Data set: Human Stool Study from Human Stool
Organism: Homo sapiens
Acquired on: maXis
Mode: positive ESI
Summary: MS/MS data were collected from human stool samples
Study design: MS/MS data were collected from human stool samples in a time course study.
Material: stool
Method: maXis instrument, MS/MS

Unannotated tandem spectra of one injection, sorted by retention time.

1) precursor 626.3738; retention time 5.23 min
m/z	Relative intensity
133.0907	6
134.0937	1
144.0812	6
166.0965	4
177.1189	5
180.1080	2
188.1096	2
199.0999	1
210.1251	1
221.1462	2
232.1373	1
435.2361	1
623.0562	1
623.3652	3
623.8661	3
624.3659	2
624.8632	1
626.3751	100

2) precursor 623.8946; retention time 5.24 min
m/z	Relative intensity
133.0913	85
134.0949	10
144.0818	74
166.0956	48
177.1187	74
180.1089	21
188.1097	31
210.1242	18
221.1465	29
287.1532	9
311.1533	8
313.1644	10
337.1313	8
339.1484	13
452.2333	11
540.0233	13
558.0362	7
622.0529	100

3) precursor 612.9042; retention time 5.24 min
m/z	Relative intensity
102.0717	20
124.0850	14
131.0759	8
133.0909	100
134.0939	7
144.0821	40
146.0994	8
155.1042	18
166.0960	32
175.1035	7
177.1186	76
178.1233	7
180.1093	8
188.1100	14
210.1228	6
221.1462	24
265.1738	6
468.2723	6

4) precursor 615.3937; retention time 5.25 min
m/z	Relative intensity
102.0731	13
122.0730	6
124.0886	13
133.0935	100
134.0973	12
144.0851	66
146.1022	6
155.1070	11
166.0989	34
177.1222	83
178.1244	7
180.1109	10
188.1141	17
221.1503	17
222.1533	6
331.1889	7
391.2183	6
611.3622	6

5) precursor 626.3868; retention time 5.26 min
m/z	Relative intensity
102.0741	4
117.0955	1
124.0874	3
133.0930	17
144.0846	9
155.1067	3
166.0993	4
175.1054	1
177.1219	12
180.1131	3
188.1150	2
210.1288	2
221.1505	3
623.0750	2
623.3758	3
623.8778	4
624.3826	3
626.3861	100

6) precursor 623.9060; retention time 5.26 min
m/z	Relative intensity
102.0731	22
124.0877	18
133.0931	100
134.0983	9
144.0843	26
146.1026	12
155.1079	18
166.0994	16
177.1227	50
180.1113	19
188.1144	12
199.1364	7
210.1264	8
221.1497	14
339.1512	9
462.2278	6
540.0375	13
622.0653	87

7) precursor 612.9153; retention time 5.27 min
m/z	Relative intensity
102.0728	10
124.0873	21
131.0777	7
133.0934	100
144.0856	48
146.1008	9
155.1077	10
166.0994	26
175.1068	7
177.1217	78
178.1232	7
180.1117	16
199.1315	11
221.1502	34
468.2765	14
469.2816	10
593.3654	18
611.3648	7

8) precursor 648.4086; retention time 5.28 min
m/z	Relative intensity
122.0728	1
133.0947	7
134.0983	1
144.0869	6
166.1016	3
177.1244	7
178.1266	1
180.1144	1
188.1159	2
199.1062	1
210.1299	1
221.1531	2
232.1428	1
645.3972	5
645.8991	4
646.4014	2
646.8995	1
648.4091	100

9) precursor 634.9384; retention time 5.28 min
m/z	Relative intensity
102.0744	15
117.0992	5
124.0889	13
131.0799	6
133.0951	100
134.0976	5
144.0866	37
146.1028	11
155.1099	9
166.1015	26
175.1084	5
177.1246	67
188.1156	12
199.1387	8
221.1531	21
343.1548	5
510.2574	26
511.2613	7

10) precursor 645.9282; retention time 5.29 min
m/z	Relative intensity
102.0751	8
124.0884	9
133.0954	100
134.0990	7
144.0872	84
155.1099	9
166.1015	58
175.1077	10
177.1242	94
178.1273	16
188.1164	29
210.1305	15
221.1533	26
254.1589	7
265.1845	14
287.1670	7
375.2264	8
393.2365	7

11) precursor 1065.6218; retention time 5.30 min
m/z	Relative intensity
127.0480	14
145.0596	59
163.0714	70
167.1182	11
255.2293	65
256.2316	13
273.2407	100
274.2434	21
325.1359	23
399.3531	13
417.3655	50
418.3685	17
435.3045	23
436.3058	7
579.4291	18
903.5579	12
904.5587	8
1065.6210	24

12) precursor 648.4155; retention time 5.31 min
m/z	Relative intensity
102.0748	2
124.0897	2
131.0795	1
133.0961	18
134.0999	2
144.0880	7
146.1045	2
155.1100	3
166.1024	6
177.1251	10
178.1280	2
188.1182	2
221.1547	3
265.1831	1
645.3996	3
645.9053	3
646.4031	1
648.4133	100
